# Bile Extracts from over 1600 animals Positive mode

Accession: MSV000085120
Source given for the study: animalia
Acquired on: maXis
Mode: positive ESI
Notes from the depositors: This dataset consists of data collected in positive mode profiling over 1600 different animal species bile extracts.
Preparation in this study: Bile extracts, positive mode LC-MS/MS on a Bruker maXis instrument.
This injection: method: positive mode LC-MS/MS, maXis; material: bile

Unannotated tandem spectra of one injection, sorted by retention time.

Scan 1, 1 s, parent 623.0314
"623.031","94"
"558.020","35"
"541.009","12"
"540.007","100"
"478.985","5"
"477.990","43"
"475.996","23"
"457.984","6"
"455.989","25"
"415.969","12"
"413.977","13"
"395.966","5"
"393.971","28"
"373.966","5"
"353.955","7"
"351.958","9"
"333.949","4"
"331.953","13"
"329.959","7"
"311.947","4"
"309.951","5"
"291.936","6"
"290.925","4"
"289.943","9"
"287.946","4"
"269.935","4"
"125.990","6"

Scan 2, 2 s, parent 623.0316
"623.034","95"
"558.017","33"
"541.011","11"
"540.006","100"
"478.984","5"
"477.988","45"
"475.994","20"
"457.983","7"
"455.989","21"
"415.975","16"
"413.975","16"
"395.968","4"
"393.968","24"
"373.964","5"
"353.952","4"
"351.958","10"
"349.962","4"
"333.949","5"
"331.952","13"
"329.956","4"
"309.949","4"
"291.936","6"
"290.927","4"
"289.940","8"
"287.947","5"

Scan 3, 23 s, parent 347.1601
"235.174","5"
"235.082","6"
"233.045","5"
"227.068","11"
"217.080","14"
"201.124","6"
"201.085","9"
"199.071","15"
"187.144","13"
"187.103","7"
"187.063","8"
"179.095","6"
"171.076","6"
"164.998","6"
"155.122","6"
"155.075","5"
"153.049","13"
"153.029","8"
"152.055","100"
"148.048","8"
"136.056","13"
"133.061","8"
"132.098","6"
"131.118","6"
"129.104","6"
"128.069","6"
"110.065","5"
"110.033","7"

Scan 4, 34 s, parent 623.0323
"623.032","96"
"559.022","4"
"558.017","34"
"541.010","15"
"540.007","100"
"477.989","39"
"475.996","25"
"457.986","7"
"455.986","19"
"415.973","16"
"413.975","13"
"393.971","21"
"373.968","7"
"353.961","5"
"351.960","10"
"331.953","14"
"311.944","4"
"290.928","6"
"289.944","5"
"287.953","5"
"269.935","6"
"125.990","4"

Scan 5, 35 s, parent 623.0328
"623.032","88"
"558.019","34"
"541.004","10"
"540.005","100"
"478.982","5"
"477.990","41"
"475.996","24"
"457.980","5"
"455.985","19"
"415.974","16"
"413.978","16"
"395.969","4"
"393.968","23"
"373.960","5"
"353.956","5"
"351.960","9"
"331.952","12"
"329.957","4"
"290.929","5"
"289.942","8"
"269.940","6"
"245.937","4"

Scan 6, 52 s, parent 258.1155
"237.127","4"
"236.121","22"
"235.120","81"
"235.062","5"
"233.131","5"
"212.122","6"
"207.125","21"
"199.079","4"
"198.967","4"
"184.068","4"
"172.036","5"
"167.022","6"
"166.058","15"
"166.022","7"
"166.005","4"
"163.109","6"
"162.104","24"
"137.072","6"
"121.083","5"
"120.080","100"
"120.026","6"
"110.070","40"
"107.083","4"
"103.054","16"
"99.005","5"

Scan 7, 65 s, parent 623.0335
"623.031","96"
"559.016","4"
"558.015","37"
"541.007","14"
"540.008","100"
"478.989","6"
"477.988","43"
"475.994","27"
"457.984","8"
"455.986","19"
"415.969","16"
"413.975","18"
"393.969","22"
"373.968","6"
"353.955","5"
"351.960","11"
"331.953","14"
"329.958","6"
"311.948","5"
"291.939","5"
"289.942","8"
"287.948","5"
"269.938","5"
"248.980","4"
"204.973","5"

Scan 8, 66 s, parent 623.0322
"623.034","94"
"559.017","4"
"558.018","35"
"541.008","12"
"540.006","100"
"478.980","6"
"477.990","40"
"475.993","26"
"457.980","6"
"455.986","22"
"415.972","15"
"413.977","16"
"395.965","6"
"393.970","23"
"391.976","5"
"373.956","5"
"352.945","4"
"351.960","9"
"333.948","5"
"331.956","14"
"289.943","7"
"287.949","4"
"269.935","4"
"125.990","4"

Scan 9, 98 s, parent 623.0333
"623.031","79"
"558.016","33"
"541.008","10"
"540.006","100"
"478.972","5"
"477.987","34"
"475.994","21"
"457.985","7"
"455.987","18"
"415.971","13"
"413.977","15"
"395.967","5"
"393.970","20"
"351.959","8"
"333.951","5"
"331.951","11"
"290.926","6"
"289.944","7"
"287.947","4"
"125.991","5"

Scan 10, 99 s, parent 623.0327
"623.029","80"
"558.018","33"
"541.010","11"
"540.005","100"
"477.988","38"
"475.996","26"
"457.986","7"
"455.987","21"
"415.972","15"
"413.973","14"
"395.963","6"
"393.970","23"
"373.966","5"
"353.954","4"
"351.959","8"
"331.952","12"
"291.936","4"
"290.928","4"
"289.943","7"
"287.943","4"
"269.932","5"
"204.974","4"
"125.990","4"

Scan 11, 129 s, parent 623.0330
"623.033","88"
"559.027","5"
"558.018","28"
"541.009","10"
"540.006","100"
"478.981","5"
"477.991","41"
"475.993","24"
"457.984","6"
"455.987","22"
"415.971","14"
"413.978","17"
"395.965","4"
"393.967","22"
"373.966","4"
"353.955","6"
"351.957","8"
"349.963","4"
"331.953","14"
"329.956","5"
"311.942","5"
"290.929","5"
"289.941","7"
"287.947","4"
"125.991","4"

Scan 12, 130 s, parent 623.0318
"623.034","89"
"558.015","38"
"541.007","14"
"540.005","100"
"478.976","7"
"477.989","43"
"475.991","21"
"457.983","7"
"455.988","20"
"415.972","16"
"413.976","16"
"395.969","6"
"393.969","27"
"373.964","6"
"353.957","7"
"352.948","5"
"351.956","12"
"333.950","5"
"331.953","14"
"329.958","5"
"311.949","5"
"291.938","5"
"290.929","5"
"289.940","8"
"287.948","5"
"269.936","5"

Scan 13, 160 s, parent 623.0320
"623.031","89"
"559.019","4"
"558.015","31"
"541.000","10"
"540.006","100"
"478.988","4"
"477.989","34"
"475.993","21"
"457.983","6"
"455.987","18"
"415.971","15"
"413.976","14"
"395.969","5"
"393.970","19"
"373.965","5"
"353.953","4"
"352.952","4"
"351.959","8"
"331.950","13"
"291.939","5"
"287.947","7"
"269.937","5"

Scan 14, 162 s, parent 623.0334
"623.030","90"
"558.017","35"
"541.014","13"
"540.006","100"
"478.994","5"
"477.989","40"
"475.995","26"
"457.986","6"
"455.987","21"
"415.973","14"
"413.975","11"
"395.961","5"
"393.969","21"
"353.953","5"
"351.957","9"
"333.947","4"
"331.955","9"
"329.957","4"
"291.945","4"
"290.928","5"
"289.943","7"
"287.950","5"
"269.935","4"

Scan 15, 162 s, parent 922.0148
"922.013","100"
"791.018","1"
"789.998","2"
"789.932","2"
"677.956","2"
"651.378","1"
"643.993","2"
"622.027","1"
"578.054","1"
"565.920","1"
"453.951","1"
"421.213","1"
"356.108","1"
"342.086","1"
"303.079","2"
"303.053","1"
"302.075","4"
"301.127","2"
"301.070","16"
"226.032","1"

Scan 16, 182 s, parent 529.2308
"367.065","6"
"355.120","6"
"355.091","6"
"346.136","14"
"277.119","22"
"253.112","22"
"250.124","9"
"249.122","47"
"249.077","5"
"240.126","5"
"239.030","5"
"235.105","12"
"231.113","5"
"226.154","7"
"213.096","7"
"207.112","15"
"199.075","12"
"189.090","11"
"186.086","18"
"185.048","5"
"176.099","5"
"171.068","6"
"167.092","8"
"166.083","46"
"141.100","5"
"129.105","11"
"121.085","9"
"120.080","100"

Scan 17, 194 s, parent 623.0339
"623.033","88"
"558.017","32"
"541.007","11"
"540.007","100"
"478.987","6"
"477.991","37"
"475.994","24"
"457.984","8"
"455.987","18"
"415.974","14"
"413.974","14"
"395.965","6"
"393.968","22"
"373.966","6"
"353.960","6"
"352.944","4"
"351.964","10"
"333.948","5"
"331.953","13"
"291.942","5"
"290.929","5"
"289.945","7"
"287.946","5"
"269.937","5"
"168.003","4"

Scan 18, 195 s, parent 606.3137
"529.332","11"
"458.311","19"
"443.211","16"
"415.219","15"
"397.203","13"
"345.224","15"
"345.130","17"
"344.148","62"
"344.083","13"
"316.157","18"
"298.127","13"
"245.072","36"
"244.091","10"
"233.128","10"
"227.101","9"
"216.106","16"
"215.103","100"
"215.049","12"
"201.115","11"
"200.148","9"
"199.142","24"
"187.109","26"
"183.115","16"
"172.154","9"
"171.151","41"
"171.110","10"
"169.097","10"
"136.077","9"

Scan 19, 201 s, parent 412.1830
"280.141","35"
"280.077","5"
"235.139","12"
"235.117","12"
"234.136","100"
"164.056","5"
"152.063","5"

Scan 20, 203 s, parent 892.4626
"695.320","18"
"694.311","31"
"533.274","11"
"532.260","24"
"531.254","100"
"531.177","10"
"514.256","9"
"513.270","11"
"513.236","15"
"434.197","7"
"417.174","10"
"389.184","7"
"388.194","6"
"385.183","26"
"342.143","7"
"301.152","6"
"285.137","7"
"284.136","56"
"268.125","6"
"261.114","8"
"256.142","31"
"249.109","9"
"248.124","33"
"213.082","6"
"199.145","12"
"171.140","7"
"159.090","7"
"147.076","10"

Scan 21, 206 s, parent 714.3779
"714.369","12"
"656.300","7"
"557.242","12"
"540.230","9"
"530.314","7"
"529.341","13"
"529.260","7"
"459.314","7"
"458.313","8"
"458.290","9"
"458.202","15"
"441.155","11"
"429.219","9"
"428.213","11"
"411.187","9"
"345.217","12"
"344.142","14"
"344.113","6"
"329.150","17"
"313.181","10"
"288.199","6"
"245.081","11"
"215.113","19"
"214.119","100"
"197.095","10"
"186.123","24"
"169.099","8"
"120.082","6"

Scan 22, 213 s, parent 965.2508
"812.190","5"
"781.994","5"
"706.164","5"
"702.529","6"
"671.325","5"
"623.020","18"
"622.035","100"
"621.917","8"
"621.847","5"
"621.604","5"
"576.292","6"
"559.934","5"
"540.008","5"
"453.223","6"
"421.237","9"
"421.204","5"
"344.220","12"
"332.124","5"
"326.211","8"
"309.201","5"
"271.182","5"
"250.209","5"
"244.087","5"
"235.108","6"
"199.074","5"
"173.110","6"
"167.063","9"
"104.102","5"

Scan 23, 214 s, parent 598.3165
"552.293","6"
"551.294","24"
"450.259","11"
"450.218","7"
"433.226","6"
"418.717","5"
"418.216","6"
"385.163","5"
"362.203","11"
"322.185","7"
"286.167","7"
"284.141","12"
"262.132","6"
"261.120","8"
"256.139","8"
"251.112","5"
"235.142","8"
"233.129","17"
"200.147","17"
"199.145","75"
"184.072","12"
"172.151","10"
"171.148","100"
"159.091","21"
"157.100","6"
"137.084","10"
"136.076","72"
"129.102","6"

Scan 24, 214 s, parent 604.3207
"553.307","10"
"529.353","17"
"529.310","12"
"458.302","14"
"345.219","14"
"340.202","11"
"323.217","8"
"315.134","12"
"244.089","10"
"224.103","33"
"217.076","8"
"214.124","10"
"197.111","11"
"187.064","8"
"186.129","9"
"184.069","9"
"183.090","8"
"182.060","13"
"171.095","8"
"170.052","9"
"157.087","8"
"145.082","17"
"144.081","100"
"139.084","12"
"129.102","14"
"120.059","9"
"116.073","8"
"102.058","17"

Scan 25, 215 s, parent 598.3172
"551.296","20"
"450.253","10"
"417.724","8"
"404.221","8"
"385.181","6"
"362.200","8"
"322.188","8"
"317.187","7"
"305.165","9"
"285.140","10"
"284.136","17"
"261.125","10"
"257.131","9"
"256.150","14"
"256.106","7"
"243.153","6"
"233.124","15"
"200.149","22"
"199.145","100"
"187.079","6"
"184.077","9"
"172.149","8"
"171.150","100"
"171.126","21"
"160.094","8"
"159.091","12"
"137.073","11"
"136.076","81"

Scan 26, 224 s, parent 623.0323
"623.032","90"
"558.017","33"
"541.011","11"
"540.006","100"
"478.987","7"
"477.990","43"
"475.991","24"
"457.982","7"
"455.987","21"
"415.973","14"
"413.976","17"
"395.967","5"
"393.972","23"
"373.964","6"
"371.966","4"
"353.954","4"
"351.955","8"
"331.951","12"
"291.937","5"
"290.928","5"
"289.941","6"
"287.947","6"
"269.939","5"
"125.989","6"

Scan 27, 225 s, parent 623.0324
"623.032","86"
"559.020","6"
"558.019","32"
"541.004","14"
"540.006","100"
"478.982","5"
"477.988","40"
"475.996","25"
"457.981","7"
"455.985","21"
"415.972","17"
"413.978","16"
"395.968","5"
"393.968","23"
"373.965","4"
"353.956","7"
"351.960","8"
"333.946","4"
"331.953","12"
"311.947","5"
"291.939","5"
"289.943","8"
"287.948","5"
"269.939","4"

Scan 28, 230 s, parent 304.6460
"287.117","24"
"285.085","5"
"273.102","8"
"270.113","4"
"269.105","14"
"261.104","5"
"258.038","8"
"257.093","4"
"255.011","5"
"251.087","6"
"247.084","17"
"241.106","6"
"240.100","31"
"235.092","4"
"229.085","9"
"228.981","12"
"216.978","18"
"215.099","7"
"211.065","5"
"198.968","5"
"185.077","10"
"184.073","100"
"181.028","7"
"180.959","6"
"162.935","6"
"149.011","5"
"125.001","10"
"104.106","25"

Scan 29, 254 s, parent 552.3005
"538.263","6"
"538.237","5"
"537.240","27"
"536.236","100"
"536.080","7"
"535.221","5"
"534.202","6"
"519.226","7"
"518.223","30"
"516.195","4"
"502.234","4"
"501.196","5"
"500.217","13"
"484.256","7"
"476.226","4"
"462.256","4"
"395.255","5"
"384.238","4"
"337.243","6"
"333.224","5"
"201.167","4"
"184.074","39"
"148.004","7"
"104.108","6"

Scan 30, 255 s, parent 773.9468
"516.299","11"
"499.291","9"
"498.287","29"
"482.279","4"
"481.279","12"
"480.276","42"
"464.267","9"
"463.269","30"
"462.266","100"
"337.252","16"

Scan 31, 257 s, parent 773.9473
"516.298","11"
"499.291","8"
"498.287","27"
"481.280","12"
"480.277","43"
"464.267","9"
"463.269","31"
"462.265","100"
"337.252","16"

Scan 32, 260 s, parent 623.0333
"623.032","87"
"559.018","4"
"558.018","36"
"541.008","13"
"540.006","100"
"478.988","5"
"477.989","38"
"475.994","25"
"457.984","8"
"455.989","22"
"415.972","16"
"413.978","15"
"395.965","6"
"393.971","26"
"373.963","5"
"353.954","5"
"352.945","4"
"351.961","9"
"333.947","5"
"331.954","13"
"329.958","5"
"291.936","5"
"290.926","5"
"289.942","7"
"269.935","5"
"245.935","4"
"125.992","5"

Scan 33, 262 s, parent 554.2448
"554.244","100"
"552.234","1"
"538.282","2"
"538.232","2"
"538.180","1"
"537.241","3"
"537.176","1"
"536.344","1"
"536.235","14"
"521.247","1"
"520.269","1"
"518.229","6"
"518.168","2"
"502.261","3"
"500.220","1"
"500.187","2"
"484.240","1"
"413.259","2"
"395.218","1"
"377.258","1"
"337.258","1"
"199.997","1"
"186.074","1"
"185.064","1"
"184.073","13"
"148.003","3"
"105.072","1"
"104.105","2"

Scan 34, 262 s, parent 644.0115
"644.010","5"
"572.262","15"
"556.252","7"
"555.248","25"
"554.246","100"
"465.270","5"

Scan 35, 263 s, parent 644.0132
"572.269","14"
"556.223","9"
"555.249","32"
"554.244","100"
"554.123","4"
"184.074","8"

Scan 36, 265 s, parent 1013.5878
"521.271","6"
"520.270","28"
"516.302","6"
"499.292","10"
"498.286","28"
"482.280","4"
"481.280","18"
"480.278","53"
"464.275","9"
"463.269","27"
"462.264","100"
"353.229","6"
"337.251","14"
"126.022","4"

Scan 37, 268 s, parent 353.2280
"353.226","100"
"351.208","10"
"351.158","3"
"317.149","4"
"291.121","3"
"287.117","4"
"269.092","3"
"264.277","4"
"261.097","4"
"254.919","3"
"252.051","3"
"247.084","11"
"229.075","4"
"199.078","3"
"196.135","4"
"184.071","5"
"175.141","4"
"167.032","3"
"165.129","3"
"150.020","4"
"149.003","3"
"120.002","3"
"111.902","3"
"100.080","4"

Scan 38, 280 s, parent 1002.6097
"483.295","5"
"482.291","13"
"466.283","9"
"465.285","33"
"464.281","100"

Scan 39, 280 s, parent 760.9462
"524.287","5"
"523.285","17"
"522.287","60"
"506.272","4"
"505.281","8"
"504.277","27"
"487.268","6"
"486.265","28"
"483.296","4"
"482.292","13"
"466.282","10"
"465.287","32"
"464.281","100"
"184.073","19"

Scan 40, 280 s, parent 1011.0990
"1000.604","5"
"999.602","7"
"524.290","10"
"523.288","26"
"522.284","94"
"504.274","11"
"500.303","15"
"486.264","4"
"484.295","4"
"483.293","12"
"482.293","42"
"466.280","10"
"465.283","29"
"464.281","100"

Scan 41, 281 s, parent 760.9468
"524.288","5"
"523.291","18"
"522.284","59"
"505.280","7"
"504.276","26"
"487.265","8"
"486.265","23"
"483.291","5"
"482.295","15"
"466.281","8"
"465.286","26"
"464.282","100"
"184.073","19"

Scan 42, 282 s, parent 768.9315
"523.295","8"
"522.287","29"
"504.277","13"
"502.228","7"
"486.263","11"
"482.290","6"
"466.285","12"
"465.286","32"
"464.280","100"
"339.267","8"
"208.065","4"
"201.164","5"

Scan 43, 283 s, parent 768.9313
"523.288","7"
"522.287","35"
"505.277","5"
"504.275","11"
"502.232","6"
"486.265","16"
"482.293","8"
"466.274","6"
"465.285","34"
"464.283","100"
"339.268","4"
"288.125","5"
"201.163","5"
"184.073","4"
"148.003","6"

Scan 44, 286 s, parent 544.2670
"544.270","100"
"542.260","2"
"542.188","2"
"538.245","3"
"529.252","1"
"528.228","1"
"527.217","2"
"526.260","9"
"524.225","3"
"520.253","2"
"518.191","2"
"510.234","2"
"508.189","2"
"506.238","1"
"464.292","1"
"424.463","2"
"413.327","1"
"404.221","1"
"358.235","1"
"351.169","2"
"339.268","2"
"243.174","1"
"242.005","2"
"200.113","1"
"184.071","7"
"176.997","1"
"161.126","2"
"138.102","1"

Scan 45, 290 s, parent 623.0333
"623.033","88"
"558.017","36"
"541.007","12"
"540.006","100"
"478.987","5"
"477.989","40"
"475.996","24"
"457.980","8"
"455.990","19"
"415.972","14"
"413.977","13"
"395.968","5"
"393.971","23"
"373.967","6"
"353.956","6"
"351.964","10"
"333.951","5"
"331.956","11"
"291.939","6"
"290.929","5"
"289.943","6"
"287.949","5"
"269.941","4"

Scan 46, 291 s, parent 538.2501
"538.249","80"
"521.240","6"
"520.244","14"
"518.322","5"
"502.239","8"
"258.109","4"
"185.074","6"
"184.073","100"
"184.030","7"
"148.005","5"
"124.999","5"
"104.106","14"

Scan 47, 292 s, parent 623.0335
"623.032","93"
"559.018","5"
"558.017","38"
"541.004","11"
"540.006","100"
"478.988","4"
"477.988","40"
"475.995","21"
"457.984","5"
"455.988","21"
"416.962","5"
"415.972","13"
"413.979","14"
"395.961","6"
"393.970","22"
"353.956","4"
"351.958","10"
"333.951","4"
"331.953","11"
"329.954","4"
"311.948","5"
"291.940","5"
"290.927","5"
"289.941","6"
"287.949","6"

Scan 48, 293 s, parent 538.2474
"538.252","59"
"520.243","13"
"518.328","6"
"518.297","5"
"502.230","6"
"185.076","12"
"184.072","100"
"124.999","4"
"104.107","12"

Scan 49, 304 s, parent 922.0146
"922.013","100"
"860.499","3"
"790.001","2"
"677.978","6"
"670.558","2"
"461.042","2"
"460.262","2"
"421.213","3"
"396.816","2"
"367.237","6"
"367.201","3"
"319.191","3"
"306.950","2"
"184.071","6"
"104.101","3"

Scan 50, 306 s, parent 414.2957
"414.294","100"
"398.096","5"
"365.129","5"
"356.282","5"
"339.261","8"
"339.221","6"
"332.932","6"
"329.189","5"
"321.268","5"
"321.228","5"
"301.994","5"
"269.231","7"
"239.179","5"
"237.113","5"
"229.072","5"
"215.178","5"
"215.153","6"
"206.965","5"
"201.159","5"
"184.077","10"
"177.095","7"
"175.148","11"
"163.119","5"
"149.127","5"
"118.079","5"
"112.996","5"
"95.084","5"

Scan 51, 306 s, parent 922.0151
"922.017","100"
"919.539","3"
"859.489","3"
"824.994","2"
"790.940","3"
"789.916","4"
"735.520","4"
"732.815","2"
"700.420","2"
"680.217","2"
"677.960","4"
"544.264","3"
"495.268","3"
"472.261","3"
"414.305","3"
"390.202","2"
"355.127","2"
"322.055","2"
"301.145","2"
"269.097","2"
"184.071","7"
"140.066","7"
"131.083","2"
"104.101","3"
"103.040","3"
"100.079","3"
